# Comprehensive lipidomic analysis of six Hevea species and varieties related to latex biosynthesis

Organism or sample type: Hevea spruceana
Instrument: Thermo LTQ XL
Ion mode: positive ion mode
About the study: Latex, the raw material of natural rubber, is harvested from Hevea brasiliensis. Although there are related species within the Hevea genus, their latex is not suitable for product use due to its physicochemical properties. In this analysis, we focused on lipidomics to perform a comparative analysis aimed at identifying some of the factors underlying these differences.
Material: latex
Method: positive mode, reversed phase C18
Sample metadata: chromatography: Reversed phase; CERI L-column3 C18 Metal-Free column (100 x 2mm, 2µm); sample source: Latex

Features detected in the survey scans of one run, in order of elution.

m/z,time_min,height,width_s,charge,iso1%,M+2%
225.0,31.89,2.6e3,4,-,-,-
281.1,31.92,4.8e3,7,-,-,-
1146.6,31.92,2.7e3,30,-,-,-
221.1,31.94,4.2e3,13,-,-,-
429.1,31.95,5.2e3,40,-,-,-
415.1,31.96,2.1e3,6,-,-,-
663.5,31.98,2.3e3,6,-,-,-
341.1,31.99,4.4e3,6,-,-,-
299.1,32.01,5.3e3,20,-,-,-
519.2,32.03,3.4e3,17,-,-,-
219.2,32.05,3.1e3,10,-,-,-
209.1,32.09,2.3e3,9,-,-,-
341.1,32.13,5.8e3,6,-,-,-
281.0,32.14,3.6e3,7,-,-,-
359.0,32.16,6.0e3,82,-,-,-
221.1,32.17,3.4e3,11,-,-,-
225.0,32.19,2.0e3,6,-,-,-
341.1,32.20,4.8e3,3,-,-,-
299.1,32.22,4.8e3,45,-,-,-
408.8,32.23,6.2e3,8,-,-,-
404.8,32.23,2.6e3,4,-,-,-
219.2,32.24,2.7e3,6,-,-,-
223.1,32.29,2.6e3,6,-,-,-
221.0,32.31,3.0e3,9,-,-,-
503.1,32.32,3.0e3,7,-,-,-
289.0,32.39,2.7e3,5,-,-,-
341.1,32.44,5.2e3,15,-,-,-
503.1,32.50,3.9e3,16,-,-,-
221.1,32.51,3.8e3,15,-,-,-
219.2,32.51,2.8e3,13,-,-,-
415.1,32.51,2.5e3,7,-,-,-
357.1,32.55,1.9e3,6,-,-,-
281.0,32.57,4.0e3,27,-,-,-
225.0,32.57,2.0e3,7,-,-,-
1146.6,32.63,2.5e3,17,-,-,-
1106.7,32.65,3.9e3,75,-,-,-
282.9,32.67,2.6e3,6,-,-,-
1305.6,32.67,2.2e3,4,-,-,-
221.1,32.70,4.3e3,8,-,-,-
281.1,32.73,3.2e3,28,-,-,-
